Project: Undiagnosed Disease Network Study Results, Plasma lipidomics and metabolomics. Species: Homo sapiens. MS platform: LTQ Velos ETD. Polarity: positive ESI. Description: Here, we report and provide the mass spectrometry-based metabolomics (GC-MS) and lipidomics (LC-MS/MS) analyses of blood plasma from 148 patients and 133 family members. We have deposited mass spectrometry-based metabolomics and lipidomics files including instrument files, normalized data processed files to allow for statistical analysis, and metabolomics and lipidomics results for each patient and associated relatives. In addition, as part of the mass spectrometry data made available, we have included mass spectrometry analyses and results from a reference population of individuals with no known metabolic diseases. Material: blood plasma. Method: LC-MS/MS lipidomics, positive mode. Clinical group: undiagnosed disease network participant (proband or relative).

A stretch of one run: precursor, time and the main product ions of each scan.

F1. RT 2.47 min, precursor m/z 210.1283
++++, above 50% of base peak:
192.0955
+++, 20-50%:
191.0893; 193.1017
++, 5-20%:
149.0790; 150.0850; 151.0914
+, below 5%:
148.1062; 163.1170; 164.1229

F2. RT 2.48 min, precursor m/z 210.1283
++++, above 50% of base peak:
192.0756
+++, 20-50%:
191.0616; 193.0645

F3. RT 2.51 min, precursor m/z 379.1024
++++, above 50% of base peak:
321.0878
+++, 20-50%:
361.3204; 370.7673
++, 5-20%:
287.1953; 335.0918; 343.1848; 347.3169
+, below 5%:
247.2161; 291.2321; 319.1571; 346.6653; 351.3840; 362.3562; 363.3661

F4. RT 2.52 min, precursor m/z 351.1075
++++, above 50% of base peak:
128.9537; 164.9200; 171.1200; 192.0951; 193.0998; 235.9825; 254.0929
+++, 20-50%:
123.0910; 172.1216; 210.1288; 211.1343; 223.0260; 251.1631; 288.0654

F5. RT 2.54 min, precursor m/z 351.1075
++++, above 50% of base peak:
211.0574; 291.0455; 319.0533; 333.1887
+++, 20-50%:
172.1017; 218.1848; 269.0168; 292.9500; 304.3269; 305.2624; 342.1832
++, 5-20%:
245.1216; 292.1602; 332.3519

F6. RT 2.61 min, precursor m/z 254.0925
++++, above 50% of base peak:
172.1212; 195.0621; 236.2440; 237.1809
+++, 20-50%:
166.1189; 209.0948; 222.2137
++, 5-20%:
103.1115; 104.1086; 128.9394; 163.1617; 178.0856; 196.1159; 218.9691

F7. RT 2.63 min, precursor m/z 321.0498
++++, above 50% of base peak:
195.0732
+++, 20-50%:
277.1622
++, 5-20%:
303.2312
+, below 5%:
127.0700; 141.0781; 165.0060; 196.0925; 233.0452; 275.2070; 289.2596

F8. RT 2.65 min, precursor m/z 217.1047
++++, above 50% of base peak:
199.1205
+++, 20-50%:
87.0394; 132.1419; 143.0867; 155.1134; 185.1350; 189.1915
++, 5-20%:
121.1071; 133.1462; 144.1714; 147.1305; 159.1573; 191.1135; 200.1947

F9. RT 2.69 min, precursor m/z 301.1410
++++, above 50% of base peak:
255.1129
++, 5-20%:
128.9536; 136.9505; 226.0865; 241.0977; 241.1454; 245.0787; 272.1488; 283.1073

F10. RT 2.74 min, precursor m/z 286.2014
++++, above 50% of base peak:
227.0685
+++, 20-50%:
85.0223; 204.1083
++, 5-20%:
104.9969
+, below 5%:
125.0391; 177.1720; 204.9851; 226.0127; 228.0872; 268.1253; 269.2115

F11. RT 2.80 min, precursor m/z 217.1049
++++, above 50% of base peak:
173.1147; 199.2302
+++, 20-50%:
155.0656; 158.0823
++, 5-20%:
111.0983; 129.0402; 133.1789; 161.1245; 175.0913; 181.0810
+, below 5%:
159.0404; 174.1710; 187.0501; 189.2295

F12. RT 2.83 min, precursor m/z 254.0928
++++, above 50% of base peak:
236.2055
++, 5-20%:
149.1709; 173.0767; 195.2187; 200.1845; 207.0790
+, below 5%:
111.1313; 125.0591; 128.9899; 141.1714; 167.1855; 186.8005; 206.1804; 219.2422

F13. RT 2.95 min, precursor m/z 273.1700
++++, above 50% of base peak:
133.0396; 255.2832
++, 5-20%:
161.1407; 173.1026; 189.2181; 198.2136; 199.1923; 203.1483; 212.2555; 213.1939; 215.2112; 237.1029; 256.2667
+, below 5%:
216.1187

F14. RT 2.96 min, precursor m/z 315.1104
++++, above 50% of base peak:
255.1128; 255.1588; 283.1078
+++, 20-50%:
241.0974; 256.1630
++, 5-20%:
135.1157; 153.1276; 154.1299; 156.9480; 243.1135; 269.1295; 273.1222; 287.1396; 297.1231

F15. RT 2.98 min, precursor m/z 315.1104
++++, above 50% of base peak:
255.1321; 283.0555
+++, 20-50%:
256.1786; 297.1606
++, 5-20%:
85.0439; 153.0786; 269.2577; 287.1485
+, below 5%:
161.1143; 187.1144; 217.1287; 257.0518; 273.1172; 298.1221

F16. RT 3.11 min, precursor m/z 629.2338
++++, above 50% of base peak:
331.1168
+++, 20-50%:
343.1251
++, 5-20%:
332.0916; 569.0438; 611.4587
+, below 5%:
547.0760; 571.2833; 585.2498

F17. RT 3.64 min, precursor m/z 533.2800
++++, above 50% of base peak:
469.1541; 501.2697; 515.4177
+++, 20-50%:
451.0576; 516.4124
++, 5-20%:
368.9491; 439.0764; 448.2158; 449.0637; 472.3038; 473.0404; 475.2287; 489.1119; 514.6925

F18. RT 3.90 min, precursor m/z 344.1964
++++, above 50% of base peak:
285.2400; 286.1187; 326.3028; 327.2715
+++, 20-50%:
241.2065; 263.1122; 284.2197
++, 5-20%:
144.1873; 230.2918; 240.1949; 250.1914; 297.1299; 309.2686; 312.1869

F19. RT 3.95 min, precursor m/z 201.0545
++++, above 50% of base peak:
159.9945; 173.1293
+++, 20-50%:
141.1510; 159.0275; 170.9702
++, 5-20%:
113.1277; 140.0996; 143.1736; 158.0957; 183.1744

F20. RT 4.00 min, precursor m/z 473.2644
++++, above 50% of base peak:
437.2625; 455.1908
++, 5-20%:
199.0339; 391.1075; 413.2702; 415.1203; 417.2247; 441.3214; 456.0091
+, below 5%:
385.3810; 388.1169; 427.4331; 429.3267; 431.3299

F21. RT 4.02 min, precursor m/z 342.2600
++++, above 50% of base peak:
283.1984
+++, 20-50%:
85.0094
++, 5-20%:
324.2693
+, below 5%:
163.1259; 257.0898; 282.0436; 284.2410

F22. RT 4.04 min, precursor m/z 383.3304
++++, above 50% of base peak:
365.3257
++, 5-20%:
107.1218; 145.1319; 148.8603; 157.1476; 163.1468; 175.2164; 253.2970; 285.2667; 299.1411; 323.0798; 324.2404; 325.3545; 366.4433

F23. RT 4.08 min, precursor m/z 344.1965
++++, above 50% of base peak:
104.9921; 128.9536; 262.9804; 285.2060
+++, 20-50%:
102.0913; 204.9389; 262.8980
++, 5-20%:
106.9208; 193.2465; 234.0877; 241.2355; 280.9065; 301.1490; 301.7424

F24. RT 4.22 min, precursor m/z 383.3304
++++, above 50% of base peak:
365.3146
++, 5-20%:
157.1410; 239.1686; 247.2694; 281.3211; 322.9872; 324.1429; 325.0879; 347.1448; 366.4190
+, below 5%:
225.2099; 283.2307; 297.3142; 340.7022

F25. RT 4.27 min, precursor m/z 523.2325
++++, above 50% of base peak:
465.2086; 504.5195; 505.3192
+++, 20-50%:
441.0592; 463.3148; 487.3319
++, 5-20%:
407.0952; 439.0262; 485.1913; 491.2453; 492.3385; 506.3417; 514.3799; 518.0777

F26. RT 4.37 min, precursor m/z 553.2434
++++, above 50% of base peak:
495.1277
+++, 20-50%:
465.2090; 466.1972
+, below 5%:
493.0432; 535.2803

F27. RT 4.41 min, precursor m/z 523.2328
++++, above 50% of base peak:
465.1399
+++, 20-50%:
505.3953
++, 5-20%:
463.0767; 504.4837
+, below 5%:
275.1595; 376.2643; 381.1041; 403.3581; 407.0669; 421.0958; 427.0909; 438.0175; 478.8249; 506.3363

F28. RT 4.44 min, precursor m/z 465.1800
++++, above 50% of base peak:
409.0709; 433.1130
+++, 20-50%:
387.1478
++, 5-20%:
408.1050
+, below 5%:
331.0707; 407.0333; 447.2682

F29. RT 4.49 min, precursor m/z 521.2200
++++, above 50% of base peak:
502.4797; 503.5155
++, 5-20%:
264.2513; 265.2865; 280.2064; 461.0499; 462.7228
+, below 5%:
281.3239; 409.0397; 436.7780; 459.0511; 485.0222; 490.4981; 504.4904

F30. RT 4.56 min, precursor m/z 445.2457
++++, above 50% of base peak:
427.4383
+++, 20-50%:
362.9931; 409.2105; 429.1440
++, 5-20%:
151.1626; 285.2745; 305.2678; 361.2269; 385.1356; 399.3338; 402.2406; 403.1317; 421.9507; 436.9437

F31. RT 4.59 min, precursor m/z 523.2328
++++, above 50% of base peak:
465.1278
+++, 20-50%:
441.0185; 463.0995; 504.4468; 505.3325
++, 5-20%:
279.1686; 406.7967; 422.2908; 425.2487; 437.9088; 479.1075; 487.2584; 496.8218; 506.2162

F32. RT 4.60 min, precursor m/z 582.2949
++++, above 50% of base peak:
439.1280; 495.1907
+++, 20-50%:
195.0417
++, 5-20%:
313.1203; 369.1829
+, below 5%:
283.1096

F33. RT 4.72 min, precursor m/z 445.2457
++++, above 50% of base peak:
427.3134; 429.0633
+++, 20-50%:
264.9097; 293.2624; 305.2646; 315.0093; 341.1921; 344.7723; 363.1658; 385.1948; 387.1318; 403.1403; 436.7509
++, 5-20%:
164.9565

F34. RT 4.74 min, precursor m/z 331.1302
++++, above 50% of base peak:
175.0067; 275.0533
+++, 20-50%:
231.0332
++, 5-20%:
83.0123; 181.1267; 227.0152; 313.2464
+, below 5%:
101.1133; 271.1196; 272.1329; 273.1974; 285.2625; 289.2363; 301.1504

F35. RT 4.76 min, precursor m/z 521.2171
++++, above 50% of base peak:
502.4545; 503.4988
+++, 20-50%:
264.1817
++, 5-20%:
265.2410; 347.2899; 485.2135
+, below 5%:
280.2920; 409.2073; 439.0012; 461.1070; 462.9650; 490.4803; 491.5736; 504.3208

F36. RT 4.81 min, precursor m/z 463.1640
++++, above 50% of base peak:
407.1356
+++, 20-50%:
275.0125; 351.0455; 445.3277
++, 5-20%:
245.0939; 253.0979; 403.1193; 405.1714; 406.3210; 427.4052; 444.3073
+, below 5%:
189.1597; 313.2495; 446.2231

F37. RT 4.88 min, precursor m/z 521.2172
++++, above 50% of base peak:
502.4817
+++, 20-50%:
264.1974; 503.4205
++, 5-20%:
265.2213; 280.2560; 347.2143; 461.0573
+, below 5%:
256.2393; 439.0647; 463.0610; 485.4004; 504.2855

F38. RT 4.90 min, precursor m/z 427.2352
++++, above 50% of base peak:
409.2117
+++, 20-50%:
269.2328; 344.8701; 369.0764; 383.1570
++, 5-20%:
129.0565; 315.2711; 337.2496; 343.1315; 353.0801; 367.1810; 391.1463; 399.3925; 410.0951

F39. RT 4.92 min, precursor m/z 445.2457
++++, above 50% of base peak:
427.2628; 429.0811
+++, 20-50%:
361.0186; 362.8739; 385.0785; 386.9791; 409.3396; 428.3463; 436.9569
++, 5-20%:
303.0797; 315.1257; 399.3690; 401.1950; 417.4740

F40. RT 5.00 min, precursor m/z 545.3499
++++, above 50% of base peak:
128.9530; 377.1974
+++, 20-50%:
108.8785; 127.1191; 144.8818; 164.9197; 205.1581; 214.7756; 228.9088; 251.1288; 268.0741; 359.1856; 395.2027; 436.8979

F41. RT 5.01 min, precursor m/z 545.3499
++++, above 50% of base peak:
487.1633; 527.2217; 545.3458
+++, 20-50%:
377.2375; 423.3033; 461.0224; 484.3775; 485.1168; 503.1023; 513.3211
++, 5-20%:
459.8844; 462.8835; 501.1124; 528.3040

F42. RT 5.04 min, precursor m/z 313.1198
++++, above 50% of base peak:
257.1743; 295.3156
+++, 20-50%:
175.0343; 253.2382; 281.2134
++, 5-20%:
147.1763; 205.2494; 211.2657; 221.2208; 229.1776; 239.2961; 255.0695; 263.2001; 294.0377

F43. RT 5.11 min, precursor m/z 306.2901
++++, above 50% of base peak:
220.9711; 288.2428
+++, 20-50%:
207.2098; 289.1339
++, 5-20%:
125.1274; 169.0657; 200.1515; 208.1972; 213.1870; 224.8675; 246.1468; 247.0401; 247.9240; 264.0004

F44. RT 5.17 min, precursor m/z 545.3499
++++, above 50% of base peak:
485.0545; 527.4144
+++, 20-50%:
423.3298; 462.9708; 486.9525; 489.2022; 501.1275; 509.3431; 513.3572; 526.4347; 528.3718
++, 5-20%:
398.7150; 459.9850; 488.1166

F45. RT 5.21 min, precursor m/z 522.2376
++++, above 50% of base peak:
449.0063; 503.4974; 504.5028
+++, 20-50%:
347.1937; 505.2597
++, 5-20%:
265.2681; 279.2327; 348.4067; 440.3663; 462.0107; 463.9694; 466.0294; 513.3062; 513.9214

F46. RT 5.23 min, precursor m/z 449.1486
++++, above 50% of base peak:
337.0237; 393.0861
+++, 20-50%:
260.9922; 449.1489
+, below 5%:
147.1169

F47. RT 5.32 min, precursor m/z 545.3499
++++, above 50% of base peak:
527.0754
+++, 20-50%:
377.2204; 460.8743; 462.4218; 485.1981; 487.2591; 509.1801; 513.5106; 518.9219; 528.2128
++, 5-20%:
375.2131; 460.0597; 469.3136; 478.2936

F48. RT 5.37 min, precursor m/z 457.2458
++++, above 50% of base peak:
439.2971
+++, 20-50%:
397.1330; 399.3171; 440.2199
++, 5-20%:
157.1208; 307.7288; 365.3746; 370.2865; 371.9066; 375.0806; 411.4730; 413.3841; 421.4286; 425.4095

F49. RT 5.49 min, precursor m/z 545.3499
++++, above 50% of base peak:
527.5010
+++, 20-50%:
460.8980; 485.0950; 487.2480; 513.3962
++, 5-20%:
377.3557; 443.0938; 459.9543; 463.3849; 478.4792; 486.1055; 502.5927; 514.1898; 528.4028

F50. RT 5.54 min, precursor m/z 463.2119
++++, above 50% of base peak:
445.2302
+++, 20-50%:
407.0538
++, 5-20%:
378.9615; 381.0983; 391.2821; 402.8502; 404.8452; 417.3194; 419.2418; 427.3352; 436.2570; 437.0077; 446.0395; 455.2874

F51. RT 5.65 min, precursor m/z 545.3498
++++, above 50% of base peak:
487.1801; 527.4081
+++, 20-50%:
403.1032; 435.3508; 459.3398; 463.1518; 484.3956; 485.1773; 501.2076; 503.0890; 513.4146
++, 5-20%:
429.2269; 525.7880; 528.4158

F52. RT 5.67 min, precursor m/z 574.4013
++++, above 50% of base peak:
375.1720; 431.2344
++, 5-20%:
128.9533; 184.0723; 357.1381; 358.1556; 434.8165; 487.2943
+, below 5%:
178.8509

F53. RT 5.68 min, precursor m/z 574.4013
++++, above 50% of base peak:
487.2469
+++, 20-50%:
431.2202; 556.5143; 557.4207
++, 5-20%:
489.1798; 493.0225; 511.6632; 513.9391; 515.0695; 516.0438; 517.1635; 529.9008; 531.0339; 542.3461

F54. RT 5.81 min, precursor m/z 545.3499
++++, above 50% of base peak:
463.1957; 527.3695
+++, 20-50%:
184.1117; 461.1763; 485.3151; 487.3350; 488.1476; 509.3253
++, 5-20%:
208.0678; 246.2492; 357.4327; 373.4272; 444.0014; 451.4435

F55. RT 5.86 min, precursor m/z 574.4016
++++, above 50% of base peak:
487.2557
+++, 20-50%:
431.2701
++, 5-20%:
351.9582; 515.2982; 516.1160; 517.2501; 542.3510; 556.4871; 557.3939
+, below 5%:
489.1529; 493.1382; 514.1149; 538.5651; 555.5045

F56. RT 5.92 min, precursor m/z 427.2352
++++, above 50% of base peak:
269.1862; 345.0408; 369.0587; 409.2200
+++, 20-50%:
287.2036; 315.1482; 367.2057
++, 5-20%:
311.1515; 340.1687; 343.2083; 385.3537; 399.4361; 410.3233; 418.9350

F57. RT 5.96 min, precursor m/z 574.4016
++++, above 50% of base peak:
375.1717; 431.2347
++, 5-20%:
487.2971
+, below 5%:
113.9628; 175.0186; 313.1579; 319.1087; 344.9018; 373.9123; 377.1942; 409.9616; 410.7599; 511.9890; 532.6633

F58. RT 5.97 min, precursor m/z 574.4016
++++, above 50% of base peak:
487.1842
+++, 20-50%:
431.2262; 452.3925
++, 5-20%:
419.3553; 420.3703; 451.3785; 514.3014; 555.4601; 556.4461; 557.4481
+, below 5%:
492.5979; 515.2397; 516.2956; 542.4252

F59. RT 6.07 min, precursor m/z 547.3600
++++, above 50% of base peak:
529.4865; 530.4528
+++, 20-50%:
487.2261; 528.5286; 538.5325
++, 5-20%:
263.2920; 403.2349; 462.3283; 463.0505; 465.1997; 488.2567; 489.1617; 503.1745; 511.4090

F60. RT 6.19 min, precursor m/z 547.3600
++++, above 50% of base peak:
487.2605; 488.1486; 529.4185
+++, 20-50%:
511.6031; 528.5676; 530.2286; 538.6268
++, 5-20%:
262.2060; 371.1685; 377.8348; 465.0988; 486.5076; 489.1541; 515.2910

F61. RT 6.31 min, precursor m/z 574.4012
++++, above 50% of base peak:
490.2842; 516.1984
+++, 20-50%:
487.3252; 556.4512; 557.4297
++, 5-20%:
431.1906; 481.1994; 492.3191; 513.3643; 514.2747; 517.1774; 538.7883; 542.4088; 565.4087

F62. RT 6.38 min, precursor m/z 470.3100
++++, above 50% of base peak:
184.0732
+++, 20-50%:
104.1067; 185.0769; 186.0776; 470.3136
++, 5-20%:
105.1101; 385.1773; 452.3040
+, below 5%:
287.2473

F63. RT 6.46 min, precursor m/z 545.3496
++++, above 50% of base peak:
184.0732
+++, 20-50%:
185.0771
++, 5-20%:
215.1279; 255.2320
+, below 5%:
104.1062; 128.9537

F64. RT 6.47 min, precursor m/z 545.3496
++++, above 50% of base peak:
527.4159
+++, 20-50%:
184.1058
++, 5-20%:
185.1454; 215.1118; 385.3274; 387.2282; 460.2324; 463.3251; 485.2422; 487.4576; 488.3871; 509.5614; 526.5458; 528.5015

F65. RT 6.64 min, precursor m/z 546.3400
++++, above 50% of base peak:
184.0733
+++, 20-50%:
185.0771; 186.0778
++, 5-20%:
546.3467
+, below 5%:
104.1068; 528.3380

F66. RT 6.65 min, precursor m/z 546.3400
++++, above 50% of base peak:
184.1099; 528.3822
+++, 20-50%:
185.0844; 527.4026; 529.4057
++, 5-20%:
186.0789
+, below 5%:
526.4470

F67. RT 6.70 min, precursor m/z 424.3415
++++, above 50% of base peak:
424.3452
+++, 20-50%:
245.2148
++, 5-20%:
175.1478; 179.1669; 189.2116; 193.1727; 241.1684; 255.1820; 263.2846; 269.2044; 283.2556; 295.2279; 309.2071; 365.2462

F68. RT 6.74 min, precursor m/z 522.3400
++++, above 50% of base peak:
184.0733
+++, 20-50%:
185.0770; 186.0777
+, below 5%:
104.1068; 504.3351

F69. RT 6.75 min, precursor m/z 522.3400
++++, above 50% of base peak:
184.0077; 504.3092
+++, 20-50%:
185.0071; 186.0013
++, 5-20%:
503.5557
+, below 5%:
485.3955; 486.3999; 502.3053

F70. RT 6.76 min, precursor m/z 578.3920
++++, above 50% of base peak:
520.3389
+++, 20-50%:
560.4354
++, 5-20%:
523.1566; 559.4254; 561.4772
+, below 5%:
265.3235; 518.5003; 519.4211; 542.5411; 545.5584; 546.4356; 569.5601

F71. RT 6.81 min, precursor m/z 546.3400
++++, above 50% of base peak:
184.0733
+++, 20-50%:
104.1068; 185.0771; 186.0777
++, 5-20%:
105.1100; 167.9797; 485.2032; 528.3353; 546.3458
+, below 5%:
125.0001; 185.9900; 503.2125

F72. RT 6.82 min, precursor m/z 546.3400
++++, above 50% of base peak:
528.3111
+++, 20-50%:
184.0430; 527.3478
++, 5-20%:
185.0630; 529.3536
+, below 5%:
186.0392; 485.2058; 526.3351

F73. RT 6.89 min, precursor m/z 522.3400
++++, above 50% of base peak:
184.0733
+++, 20-50%:
104.1068; 185.0770; 186.0778
++, 5-20%:
105.1101; 504.3357; 522.3458
+, below 5%:
124.9996

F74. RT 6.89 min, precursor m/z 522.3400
++++, above 50% of base peak:
504.3669
+++, 20-50%:
184.0609; 503.4079
++, 5-20%:
185.0630; 186.0759
+, below 5%:
486.4510; 502.3796

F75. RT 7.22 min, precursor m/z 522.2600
++++, above 50% of base peak:
461.2039; 522.2567
+++, 20-50%:
167.9798; 184.0733
++, 5-20%:
104.1068; 185.0770; 186.0778; 503.5000
+, below 5%:
105.1102; 185.9896; 264.2673; 479.2144; 504.3366; 504.5051

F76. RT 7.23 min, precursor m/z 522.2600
++++, above 50% of base peak:
461.1977; 504.3920
+++, 20-50%:
503.4985
++, 5-20%:
184.0560; 462.3028; 486.4633
+, below 5%:
186.1152; 265.3185; 440.2247; 458.3777; 502.5390; 505.3794

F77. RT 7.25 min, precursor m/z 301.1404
++++, above 50% of base peak:
255.2217; 283.1860; 301.1440
+++, 20-50%:
213.0672; 240.2002; 241.1747; 245.2338; 259.0919
++, 5-20%:
139.1512; 173.2198; 227.2271; 242.2712; 247.1310; 265.2922

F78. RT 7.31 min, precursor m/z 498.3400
++++, above 50% of base peak:
184.0732
+++, 20-50%:
185.0768; 186.0776
+, below 5%:
104.1067; 480.3336; 498.3448

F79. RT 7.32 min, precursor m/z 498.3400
++++, above 50% of base peak:
184.0534; 480.3210
+++, 20-50%:
185.0523; 186.0585; 479.3382
++, 5-20%:
478.3815

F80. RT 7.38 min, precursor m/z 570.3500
++++, above 50% of base peak:
104.1068; 184.0732
++, 5-20%:
510.2667; 511.2698; 552.3447; 570.3546
+, below 5%:
124.9997; 146.9818; 478.2610

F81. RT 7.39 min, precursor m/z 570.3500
++++, above 50% of base peak:
552.3361
++, 5-20%:
184.0247; 510.2569; 511.3372; 553.3901
+, below 5%:
534.2721

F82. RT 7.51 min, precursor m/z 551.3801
++++, above 50% of base peak:
146.9819; 346.3336; 492.3077
+++, 20-50%:
551.3819
++, 5-20%:
368.3152
+, below 5%:
104.1069

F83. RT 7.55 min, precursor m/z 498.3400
++++, above 50% of base peak:
184.0733
+++, 20-50%:
104.1068; 185.0770; 186.0777
++, 5-20%:
105.1102; 480.3355; 498.3461
+, below 5%:
479.3321

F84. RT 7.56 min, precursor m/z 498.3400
++++, above 50% of base peak:
479.3326
+++, 20-50%:
184.0748; 480.2567
++, 5-20%:
104.1277; 185.0605
+, below 5%:
105.0994

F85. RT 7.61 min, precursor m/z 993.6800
++++, above 50% of base peak:
496.3225; 497.3150; 498.3052
+++, 20-50%:
600.4164; 601.4235
++, 5-20%:
478.2905; 479.3023; 480.3073; 510.3220; 511.3290; 512.3340; 599.4122
+, below 5%:
934.6625

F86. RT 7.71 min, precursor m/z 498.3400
++++, above 50% of base peak:
184.0733
+++, 20-50%:
104.1068; 185.0770; 186.0778; 498.3460
++, 5-20%:
105.1101; 480.3355

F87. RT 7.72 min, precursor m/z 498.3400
++++, above 50% of base peak:
480.3192
+++, 20-50%:
184.0259; 479.3507
++, 5-20%:
104.0992; 185.0334; 186.0237
+, below 5%:
105.0861; 478.3751

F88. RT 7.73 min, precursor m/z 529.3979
++++, above 50% of base peak:
184.0735
+++, 20-50%:
104.1070; 529.4007
++, 5-20%:
511.3901
+, below 5%:
185.0772; 258.1106; 346.3341; 512.3933

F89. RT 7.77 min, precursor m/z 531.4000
++++, above 50% of base peak:
184.0733; 531.4048
+++, 20-50%:
104.1068; 185.0770; 186.0777
++, 5-20%:
105.1101; 513.3951
+, below 5%:
106.1103

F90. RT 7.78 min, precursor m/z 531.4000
++++, above 50% of base peak:
513.4025
+++, 20-50%:
184.0491; 512.4226
++, 5-20%:
185.0481; 186.0640
+, below 5%:
511.4132

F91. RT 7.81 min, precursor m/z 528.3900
++++, above 50% of base peak:
184.0732
+++, 20-50%:
104.1068; 528.3929
++, 5-20%:
510.3829
+, below 5%:
98.0238; 98.9991; 215.8300; 396.8915
